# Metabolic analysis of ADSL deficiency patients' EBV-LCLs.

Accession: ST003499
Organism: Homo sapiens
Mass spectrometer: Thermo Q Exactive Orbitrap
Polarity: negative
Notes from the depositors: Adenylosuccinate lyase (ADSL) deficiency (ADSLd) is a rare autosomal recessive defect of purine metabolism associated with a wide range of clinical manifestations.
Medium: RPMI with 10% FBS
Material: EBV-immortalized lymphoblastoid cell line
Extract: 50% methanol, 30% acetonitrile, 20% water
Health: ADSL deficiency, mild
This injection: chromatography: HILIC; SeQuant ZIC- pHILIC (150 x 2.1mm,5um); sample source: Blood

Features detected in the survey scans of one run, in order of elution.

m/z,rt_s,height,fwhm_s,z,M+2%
146.867,415,1.3e5,11,-,-
140.976,415,9.6e4,11,-,-
80.975,415,9.6e4,25,-,-
178.054,415,9.0e4,25,-,-
119.947,415,9.0e4,23,-,-
266.983,415,7.9e4,10,-,-
271.147,415,6.1e4,9,-,-
223.109,415,6.1e4,8,-,-
539.845,415,5.1e4,10,-,-
117.019,416,6.2e5,39,-,-
152.884,416,3.7e5,34,-,-
406.903,416,1.7e5,14,-,-
332.916,416,1.4e5,16,-,-
198.954,416,1.4e5,16,-,-
142.973,416,1.2e5,10,-,-
132.886,416,9.4e4,11,-,-
329.923,416,8.5e4,14,-,-
195.976,416,8.1e4,13,-,-
87.973,416,7.2e4,10,-,-
158.046,416,5.8e4,15,-,-
249.058,416,5.6e4,11,-,-
201.113,416,5.0e4,57,-,-
198.023,417,1.2e5,40,-,-
306.013,417,1.1e5,34,-,-
142.051,419,3.8e5,58,-,-
96.973,419,2.3e5,14,-,-
102.020,419,1.7e5,19,-,-
119.035,419,1.7e5,55,-,-
258.921,419,9.8e4,16,-,-
96.974,419,8.8e4,11,-,-
128.901,419,5.0e4,20,-,-
197.093,420,5.9e5,19,1,-
88.004,420,2.0e5,18,-,-
99.009,420,1.5e5,79,-,-
96.979,420,1.5e5,13,-,-
158.082,420,1.5e5,49,-,-
99.970,420,1.3e5,36,-,-
105.019,420,7.2e4,19,-,-
192.067,420,7.1e4,15,-,-
156.078,420,6.4e4,19,-,-
159.103,420,6.0e4,44,-,-
111.020,421,5.6e5,5,-,-
87.009,421,5.2e5,46,-,-
132.954,421,3.7e5,13,-,-
131.035,421,2.1e5,112,-,-
116.035,421,2.0e5,34,-,-
156.043,421,1.1e5,8,-,-
283.069,421,6.9e4,18,-,-
123.009,421,6.4e4,139,-,-
160.062,421,6.3e4,21,-,-
152.117,421,5.3e4,10,-,-
423.928,421,4.9e4,8,-,-
73.030,422,4.0e5,6,-,-
96.960,422,1.4e5,8,-,-
187.098,422,1.4e5,50,-,-
173.082,422,1.3e5,35,-,-
283.030,422,9.0e4,6,-,-
132.030,422,8.7e4,25,-,-
144.030,422,7.5e4,11,-,-
361.008,422,7.1e4,6,-,-
112.999,422,7.0e4,31,-,-
419.934,422,6.2e4,15,-,-
419.178,422,6.1e4,9,-,-
153.869,422,5.4e4,11,-,-
186.077,422,5.1e4,9,-,-
168.078,422,5.0e4,14,-,-
245.043,424,2.7e5,11,-,-
162.041,424,2.3e5,6,-,-
118.952,424,2.0e5,51,-,-
76.959,424,1.6e5,49,-,-
189.077,424,9.2e4,9,-,-
139.015,424,9.1e4,8,-,-
247.041,424,9.1e4,9,-,-
199.805,424,8.5e4,8,-,-
120.949,424,8.5e4,8,-,-
260.129,424,7.8e4,149,-,-
191.020,424,6.3e4,9,-,-
253.218,424,6.1e4,21,-,-
233.103,424,6.1e4,9,-,-
140.986,424,5.3e4,9,-,-
174.840,424,5.3e4,8,-,-
253.108,424,5.0e4,9,-,-
115.040,425,6.1e5,160,-,-
145.087,425,8.4e4,40,-,-
242.062,425,5.8e4,20,-,-
178.843,425,5.8e4,18,-,-
134.918,425,5.1e4,8,-,-
123.902,426,6.5e5,6,-,-
174.829,426,5.7e5,9,-,-
176.826,426,2.4e5,8,-,-
198.892,426,1.3e5,6,-,-
224.013,426,8.2e4,8,-,-
238.885,426,7.9e4,5,-,-
154.037,426,7.4e4,9,-,-
163.113,426,5.2e4,42,-,-
129.056,427,6.3e5,297,1,-
173.829,427,5.2e5,10,-,-
85.030,427,4.4e5,31,-,-
125.900,427,2.5e5,5,-,-
180.926,427,1.5e5,10,-,-
195.811,427,9.2e4,8,-,-
213.784,427,8.9e4,6,-,-
214.783,427,8.5e4,8,-,-
216.781,427,8.2e4,8,-,-
182.923,427,7.1e4,6,-,-
219.208,427,5.9e4,10,-,-
211.786,427,5.8e4,5,-,-
246.898,429,1.0e5,9,-,-
215.782,429,7.2e4,5,-,-
158.944,429,6.9e4,10,-,-
153.092,430,7.1e4,126,-,-
269.249,430,6.1e4,61,-,-
176.843,430,5.6e4,23,-,-
352.863,430,5.6e4,8,-,-
98.976,430,4.8e4,32,-,-
141.067,431,3.0e5,42,-,-
194.082,431,1.0e5,143,-,-
118.005,431,5.9e4,124,-,-
281.003,431,4.9e4,88,-,-
120.067,432,3.8e5,8,-,-
243.062,432,8.2e4,20,-,-
179.056,434,5.0e5,26,-,-
221.801,434,1.3e5,68,-,-
100.004,434,8.4e4,134,-,-
98.025,435,4.3e5,143,-,-
71.014,435,1.3e5,40,-,-
346.872,435,5.8e4,49,-,-
258.982,436,3.5e5,25,-,-
242.052,436,3.4e5,23,-,-
113.025,436,2.5e5,37,-,-
185.118,436,1.1e5,136,-,-
139.976,436,5.5e4,94,-,-
125.900,437,5.0e5,62,-,-
260.980,437,3.7e5,24,-,-
202.049,437,2.8e5,20,1,-
213.186,437,1.2e5,153,-,-
114.936,437,7.7e4,14,-,-
187.109,437,7.0e4,24,-,-
181.029,437,6.4e4,19,-,-
315.094,437,6.2e4,25,-,-
163.040,437,5.0e4,21,-,-
223.798,439,1.7e5,77,-,-
308.013,439,1.0e5,21,-,-
417.190,439,6.3e4,15,-,-
127.897,440,2.2e5,132,-,-
225.796,440,1.0e5,45,-,-
203.093,440,5.8e4,44,-,-
136.040,440,4.8e4,29,-,-
242.042,441,1.3e5,20,-,-
348.006,441,6.3e4,21,-,-
222.791,441,6.0e4,34,-,-
360.131,442,1.0e5,15,-,-
413.978,442,7.0e4,15,-,-
253.145,442,6.2e4,54,-,-
349.162,442,6.1e4,21,-,-
371.066,442,5.7e4,32,-,-
99.057,444,1.8e5,140,-,-
130.931,444,1.3e5,110,-,-
149.024,444,5.0e4,93,-,-
219.141,444,4.9e4,23,-,-
110.000,445,8.8e4,130,-,-
137.024,445,8.6e4,112,-,-
139.077,445,5.1e4,79,-,-
381.204,446,6.7e4,110,-,-
76.970,447,3.4e5,35,-,-
227.079,447,9.4e4,20,-,-
190.072,447,6.5e4,27,-,-
132.929,447,6.5e4,62,-,-
101.024,449,6.1e5,49,-,-
211.001,449,3.8e5,19,-,-
185.007,449,5.5e4,13,-,-
206.103,450,8.0e4,28,-,-
171.032,450,7.2e4,97,-,-
224.999,451,6.5e4,20,-,-
284.983,453,5.3e4,16,-,-
222.098,454,6.0e5,25,1,-
73.030,454,5.3e5,124,-,-
169.066,454,7.7e4,101,-,-
114.936,455,8.4e4,11,-,-
312.954,455,6.5e4,15,-,-
141.017,455,6.1e4,30,-,-
204.088,455,4.8e4,22,-,-
157.037,456,6.0e5,19,1,-
246.981,456,8.2e4,27,-,-
97.004,456,6.8e4,20,-,-
146.082,456,5.4e4,23,-,-
165.005,458,6.6e4,15,-,-
251.148,458,6.2e4,37,-,-
135.971,458,5.9e4,82,-,-
95.980,459,5.0e5,52,-,-
94.993,459,5.6e4,25,-,-
224.804,459,5.0e4,23,-,-
103.999,461,5.4e5,43,-,-
98.967,461,4.2e5,103,-,-
114.936,461,9.6e4,13,-,-
144.030,461,5.4e4,38,-,-
212.835,463,2.0e5,128,-,-
149.046,463,1.3e5,25,-,-
169.123,463,6.7e4,97,-,-
116.935,463,5.4e4,58,-,-
219.161,463,5.1e4,49,-,-
85.030,464,4.5e5,30,-,-
76.970,464,3.1e5,10,-,-
277.087,464,7.6e4,19,-,-
167.071,465,5.3e4,115,-,-
166.013,466,6.0e4,16,-,-
156.955,466,5.1e4,44,-,-
219.184,468,9.9e4,153,-,-
330.172,468,5.9e4,18,-,-
80.917,469,2.8e5,53,-,-
146.966,469,1.9e5,96,-,-
202.072,469,7.8e4,25,-,-
99.082,469,5.8e4,93,-,-
219.190,469,5.4e4,66,-,-
253.093,470,5.8e4,16,-,-
76.970,471,3.7e5,16,-,-
131.013,474,7.3e4,140,-,-
140.919,475,1.6e5,114,-,-
134.973,475,7.2e4,99,-,-
346.995,475,5.2e4,29,-,-
204.913,476,6.4e4,90,-,-
183.066,476,4.9e4,121,-,-
186.077,478,5.4e4,78,-,-
142.051,479,2.1e5,9,-,-
259.059,479,7.9e4,16,-,-
248.021,480,5.0e4,23,-,-
244.906,482,6.5e4,95,-,-
219.046,483,2.6e5,33,-,-
204.031,483,7.8e4,20,-,-
286.078,483,6.6e4,15,-,-
123.045,483,5.2e4,124,-,-
338.004,484,5.0e4,19,-,-
346.118,485,1.3e5,16,-,-
166.035,485,5.6e4,20,-,-
375.968,485,5.0e4,18,-,-
94.993,485,4.9e4,6,-,-
95.976,487,1.2e5,16,-,-
194.940,487,6.0e4,51,-,-
332.004,487,5.4e4,85,-,-
80.917,488,2.7e5,14,-,-
94.978,488,7.3e4,34,-,-
82.030,488,6.9e4,82,-,-
76.970,489,3.9e5,9,-,-
184.968,489,3.0e5,118,-,-
203.054,489,1.1e5,25,-,-
277.145,489,6.1e4,25,-,-
170.090,489,6.1e4,135,-,-
244.068,490,4.0e5,33,-,-
142.051,490,2.0e5,18,-,-
245.114,490,8.5e4,23,-,-
94.993,490,5.7e4,11,-,-
262.996,492,3.5e5,32,-,-
351.178,492,1.1e5,33,-,-
114.936,492,1.0e5,14,-,-
246.047,493,1.4e5,17,1,-
260.998,494,3.7e5,33,-,-
179.056,495,3.6e5,25,-,-
78.919,495,2.8e5,119,-,-
419.205,495,7.5e4,30,-,-
267.025,495,7.5e4,18,-,-
125.900,497,4.1e5,34,-,-
784.152,497,1.2e5,18,-,-
256.086,497,4.9e4,44,-,-
76.970,498,3.5e5,11,-,-
262.145,498,7.7e4,126,-,-
173.093,499,3.7e5,19,-,-
222.915,499,7.6e4,81,-,-
117.929,499,7.0e4,44,-,-
219.143,499,5.7e4,15,-,-
271.119,499,5.2e4,16,-,-
85.030,501,4.3e5,43,-,-
206.950,501,1.3e5,108,-,-
154.947,502,5.1e5,101,-,-
214.833,502,2.2e5,127,-,-
122.968,502,1.8e5,116,-,-
312.915,503,1.0e5,86,-,-
205.160,503,9.6e4,66,-,-
268.925,503,7.5e4,85,-,-
219.211,503,6.1e4,13,-,-
94.993,503,5.8e4,14,-,-
139.040,503,5.4e4,55,-,-
94.977,504,6.1e4,15,-,-
114.902,506,1.1e5,138,-,-
194.906,507,5.9e5,109,-,-
290.030,507,7.9e4,91,-,-
173.957,508,4.1e5,96,1,-
142.051,508,2.1e5,8,-,-
166.957,508,1.8e5,121,-,-
254.882,508,1.5e5,95,-,-
310.903,508,7.2e4,51,-,-
232.925,509,5.2e5,99,-,-
135.030,509,4.7e5,53,-,-
80.012,511,3.8e5,125,-,-
250.037,511,1.2e5,101,-,-
195.906,511,9.3e4,99,-,-
123.057,512,1.2e5,139,-,-
272.884,512,1.1e5,86,-,-
204.099,512,7.3e4,16,-,-
94.984,512,7.2e4,19,-,-
264.161,512,6.9e4,49,-,-
180.813,513,1.8e5,108,-,-
297.135,513,5.0e4,46,-,-
167.058,514,2.4e5,209,-,-
334.897,514,2.0e5,82,-,-
377.984,514,9.6e4,49,-,-
219.167,516,1.2e5,126,-,-
312.012,516,1.1e5,85,-,-
224.763,516,1.0e5,62,-,-
109.030,516,7.0e4,107,-,-
272.922,516,6.7e4,96,-,-
219.209,516,5.6e4,28,-,-
132.929,516,5.5e4,15,-,-
94.990,516,5.0e4,43,-,-
224.916,516,4.9e4,4,-,-
294.904,517,2.0e5,94,-,-
400.869,517,1.2e5,76,-,-
178.072,517,1.2e5,19,-,-
94.977,517,6.7e4,14,-,-
222.765,518,1.2e5,53,-,-
266.741,518,5.8e4,15,-,-
220.767,518,5.3e4,67,-,-
168.050,520,1.9e5,188,-,-
131.046,520,1.1e5,22,-,-
114.936,520,8.0e4,5,-,-
319.004,520,6.9e4,25,-,-
262.908,520,5.6e4,52,-,-
116.929,521,4.2e5,119,-,-
178.815,521,4.1e5,106,-,-
76.970,521,3.7e5,9,-,-
140.035,521,6.6e4,107,-,-
191.020,521,6.2e4,24,-,-
252.169,521,5.6e4,91,-,-
206.047,522,1.9e5,116,-,-
142.917,522,1.5e5,110,-,-
83.036,522,7.5e4,115,-,-
155.947,522,7.2e4,79,-,-
311.114,522,4.8e4,23,-,-
176.817,523,2.6e5,111,-,-
252.884,523,1.5e5,101,-,-
140.978,523,1.0e5,115,-,-
132.868,525,4.8e5,37,-,-
235.954,525,2.5e5,106,-,-
275.054,525,1.3e5,25,-,-
328.880,525,5.5e4,23,-,-
188.939,526,2.3e5,108,-,-
313.932,526,1.2e5,96,-,-
196.098,526,8.2e4,135,-,-
321.002,526,7.3e4,25,-,-
221.067,526,5.9e4,32,-,-
156.943,527,1.3e5,74,-,-
114.936,527,7.1e4,8,-,-
94.984,527,7.0e4,32,-,-
94.993,527,6.8e4,22,-,-
201.113,527,5.5e4,41,-,-
210.081,527,5.1e4,9,-,-
219.190,527,5.1e4,36,-,-
228.932,528,5.4e5,101,-,-
162.960,528,5.3e5,110,-,-
302.073,528,1.7e5,27,-,-
233.925,528,9.9e4,86,-,-
149.046,528,8.5e4,30,-,-
116.900,528,4.8e4,23,-,-
76.970,530,3.5e5,13,-,-
80.917,530,3.1e5,51,-,-
211.002,530,3.1e5,17,-,-
174.955,530,2.4e5,100,-,-
197.055,530,5.0e4,15,-,-
95.980,531,4.9e5,41,-,-
125.900,531,3.8e5,15,-,-
239.077,531,1.0e5,32,-,-
234.922,531,5.7e4,96,-,-
271.119,531,4.8e4,44,-,-
260.980,532,1.5e5,27,-,-
298.047,532,6.3e4,103,-,-
94.972,533,5.2e4,6,-,-
114.936,535,9.8e4,11,-,-
351.962,535,6.3e4,10,-,-
349.163,535,5.7e4,25,-,-
300.130,535,4.8e4,11,-,-
166.041,536,5.9e4,24,-,-
177.041,536,5.5e4,51,-,-
337.907,536,5.1e4,105,-,-
215.033,537,2.7e5,29,-,-
242.052,537,1.8e5,29,-,-
216.831,537,1.0e5,106,-,-
217.030,537,1.0e5,22,-,-
245.997,537,9.4e4,10,-,-
202.033,537,8.9e4,13,-,-
285.990,537,8.3e4,14,-,-
94.993,537,6.0e4,18,-,-
259.091,539,3.4e5,10,-,-
158.043,539,2.1e5,13,-,-
124.040,539,1.1e5,133,-,-
180.025,539,6.9e4,11,-,-
258.982,540,1.6e5,27,-,-
203.029,540,1.4e5,14,-,-
358.136,540,9.5e4,13,-,-
181.087,540,6.2e4,76,-,-
339.141,540,5.3e4,10,-,-
76.970,541,3.4e5,16,-,-
